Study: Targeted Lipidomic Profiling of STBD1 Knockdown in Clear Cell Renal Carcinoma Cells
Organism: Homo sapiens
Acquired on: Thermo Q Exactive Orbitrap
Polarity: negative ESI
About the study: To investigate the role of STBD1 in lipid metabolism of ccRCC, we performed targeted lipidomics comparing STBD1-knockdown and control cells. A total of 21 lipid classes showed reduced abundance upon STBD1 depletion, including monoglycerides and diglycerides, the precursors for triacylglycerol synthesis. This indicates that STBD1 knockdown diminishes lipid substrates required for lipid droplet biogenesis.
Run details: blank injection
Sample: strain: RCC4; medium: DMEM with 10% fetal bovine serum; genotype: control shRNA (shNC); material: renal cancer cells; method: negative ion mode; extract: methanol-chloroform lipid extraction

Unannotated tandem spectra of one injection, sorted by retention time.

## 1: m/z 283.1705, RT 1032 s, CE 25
{"moz": [283.168, 280.798, 238.186, 163.112, 107.049], "height": [100, 11, 11, 23, 31]}

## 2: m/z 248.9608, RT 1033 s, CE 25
{"moz": [112.984], "height": [100]}

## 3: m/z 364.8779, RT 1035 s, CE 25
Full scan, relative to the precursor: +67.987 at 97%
{"moz": [228.903, 102.955, 97.479, 92.927], "height": [27, 60, 17, 100]}

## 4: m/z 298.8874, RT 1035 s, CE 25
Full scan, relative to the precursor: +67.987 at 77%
{"moz": [252.997, 104.952, 102.955, 94.924], "height": [10, 25, 22, 100]}

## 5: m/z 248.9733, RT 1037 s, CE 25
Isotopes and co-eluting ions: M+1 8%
{"moz": [248.973, 112.984], "height": [100, 3]}

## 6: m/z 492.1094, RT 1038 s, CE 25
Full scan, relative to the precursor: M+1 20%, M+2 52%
{"moz": [492.110, 456.131, 283.868, 277.043, 220.853], "height": [50, 100, 17, 17, 33]}

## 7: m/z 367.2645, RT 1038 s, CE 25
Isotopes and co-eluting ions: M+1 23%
{"moz": [367.264, 256.991, 241.829, 187.941, 176.066, 153.066, 131.909, 104.953, 102.955, 94.923], "height": [100, 8, 7, 7, 6, 6, 6, 10, 13, 29]}

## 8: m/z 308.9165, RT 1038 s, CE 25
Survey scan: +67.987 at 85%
{"moz": [220.853, 123.019, 112.984, 111.118, 104.953, 89.056], "height": [23, 6, 13, 6, 100, 6]}

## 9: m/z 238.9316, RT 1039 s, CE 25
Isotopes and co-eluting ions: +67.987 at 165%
{"moz": [195.139, 173.075, 112.984, 102.956], "height": [7, 3, 8, 100]}

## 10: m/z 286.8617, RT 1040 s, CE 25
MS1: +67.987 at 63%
{"moz": [284.786, 219.743, 193.779, 150.886, 150.849, 102.955, 92.927], "height": [6, 6, 6, 7, 7, 11, 100]}

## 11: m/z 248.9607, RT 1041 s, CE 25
{"moz": [112.984], "height": [100]}

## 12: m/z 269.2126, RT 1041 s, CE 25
{"moz": [269.212, 236.869, 223.839, 210.249, 184.163, 107.049, 94.923, 92.926], "height": [100, 8, 8, 7, 7, 11, 14, 19]}

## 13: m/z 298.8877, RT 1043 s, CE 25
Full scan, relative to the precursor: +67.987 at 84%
{"moz": [295.261, 163.995, 104.952, 102.955, 94.924], "height": [9, 8, 33, 28, 100]}

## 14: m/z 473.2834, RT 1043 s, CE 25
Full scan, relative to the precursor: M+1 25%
{"moz": [473.283, 258.400, 130.389, 97.479], "height": [100, 5, 5, 17]}

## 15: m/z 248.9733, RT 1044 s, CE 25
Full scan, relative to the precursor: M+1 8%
{"moz": [248.973, 112.984], "height": [100, 3]}

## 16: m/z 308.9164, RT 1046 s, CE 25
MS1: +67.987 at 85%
{"moz": [220.852, 164.815, 112.984, 104.953], "height": [12, 7, 10, 100]}

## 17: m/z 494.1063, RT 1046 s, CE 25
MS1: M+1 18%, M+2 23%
{"moz": [494.108, 458.131, 456.135, 317.850, 268.788, 109.857], "height": [97, 100, 62, 30, 31, 28]}

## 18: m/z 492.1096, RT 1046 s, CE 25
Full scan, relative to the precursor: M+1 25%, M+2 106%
{"moz": [492.109, 456.134, 306.058, 250.276, 220.853, 220.136, 89.888], "height": [23, 100, 14, 13, 40, 17, 14]}

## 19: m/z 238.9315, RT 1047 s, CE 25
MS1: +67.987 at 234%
{"moz": [197.164, 195.138, 112.984, 102.955, 78.989], "height": [3, 8, 8, 100, 3]}

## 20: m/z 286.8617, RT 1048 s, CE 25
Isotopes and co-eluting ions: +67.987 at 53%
{"moz": [102.955, 97.480, 92.927, 84.283, 84.278, 76.465, 75.845], "height": [9, 18, 100, 8, 6, 6, 6]}

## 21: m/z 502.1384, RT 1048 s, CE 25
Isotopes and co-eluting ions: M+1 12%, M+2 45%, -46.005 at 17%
{"moz": [456.135, 378.024, 334.162, 220.853, 184.947, 119.859], "height": [100, 21, 20, 38, 19, 20]}

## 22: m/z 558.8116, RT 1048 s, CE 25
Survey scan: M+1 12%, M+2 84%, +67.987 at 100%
{"moz": [286.859, 218.873, 186.372, 171.497, 152.317, 97.480, 92.926], "height": [97, 95, 85, 85, 97, 90, 100]}

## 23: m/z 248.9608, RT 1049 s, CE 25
{"moz": [112.984], "height": [100]}

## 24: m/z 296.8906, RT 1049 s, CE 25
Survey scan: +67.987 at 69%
{"moz": [102.955, 92.927], "height": [46, 100]}

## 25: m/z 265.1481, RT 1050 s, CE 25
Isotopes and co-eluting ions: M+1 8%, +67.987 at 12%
{"moz": [265.148, 219.845, 188.233, 157.994, 96.958], "height": [100, 8, 3, 3, 8]}

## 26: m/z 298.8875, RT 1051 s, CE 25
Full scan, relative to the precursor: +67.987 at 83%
{"moz": [104.958, 104.952, 102.955, 94.924], "height": [8, 33, 24, 100]}

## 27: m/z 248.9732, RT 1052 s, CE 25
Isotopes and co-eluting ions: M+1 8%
{"moz": [248.973, 112.984], "height": [100, 3]}

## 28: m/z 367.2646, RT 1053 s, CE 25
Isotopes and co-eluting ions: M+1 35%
{"moz": [367.265, 288.003, 231.930, 188.002, 102.955, 94.923], "height": [100, 10, 11, 11, 19, 39]}

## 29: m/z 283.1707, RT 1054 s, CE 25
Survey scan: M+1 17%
{"moz": [283.168, 265.181, 247.798, 163.112, 155.815, 151.904, 107.049], "height": [100, 16, 14, 39, 12, 11, 18]}

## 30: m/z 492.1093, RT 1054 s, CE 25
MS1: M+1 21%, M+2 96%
{"moz": [492.109, 456.135, 401.046, 358.765, 288.110, 261.305, 220.852], "height": [37, 100, 15, 17, 14, 16, 20]}

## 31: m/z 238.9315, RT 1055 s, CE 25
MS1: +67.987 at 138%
{"moz": [195.139, 112.984, 102.955], "height": [6, 9, 100]}

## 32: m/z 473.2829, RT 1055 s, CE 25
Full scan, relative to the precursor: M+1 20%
{"moz": [473.282, 298.694, 148.899, 117.109, 94.970], "height": [100, 6, 6, 6, 6]}

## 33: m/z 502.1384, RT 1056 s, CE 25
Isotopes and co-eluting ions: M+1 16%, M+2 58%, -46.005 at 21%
{"moz": [456.133, 443.452, 402.804, 356.707, 263.757, 220.853], "height": [100, 28, 27, 27, 31, 45]}

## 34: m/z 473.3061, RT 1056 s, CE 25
{"moz": [360.651, 281.959, 185.139], "height": [97, 96, 100]}

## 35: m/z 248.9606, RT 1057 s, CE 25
{"moz": [112.984], "height": [100]}

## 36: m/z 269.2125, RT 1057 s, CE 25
{"moz": [269.212, 251.166, 149.097, 107.049, 94.923, 92.926, 80.873], "height": [100, 8, 14, 20, 13, 15, 6]}

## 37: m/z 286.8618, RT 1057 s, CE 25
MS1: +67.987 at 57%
{"moz": [265.283, 150.886, 110.868, 102.955, 92.927], "height": [8, 7, 7, 17, 100]}

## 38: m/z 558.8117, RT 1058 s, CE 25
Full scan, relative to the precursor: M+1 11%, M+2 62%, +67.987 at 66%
{"moz": [228.904, 218.872, 151.458, 121.446, 97.480, 92.926, 76.483], "height": [46, 75, 55, 50, 62, 100, 54]}

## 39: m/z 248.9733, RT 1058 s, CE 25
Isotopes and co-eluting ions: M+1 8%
{"moz": [248.973, 112.984], "height": [100, 3]}

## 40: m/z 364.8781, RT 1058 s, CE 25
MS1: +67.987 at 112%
{"moz": [228.902, 228.881, 211.183, 102.956, 92.927], "height": [33, 15, 12, 79, 100]}
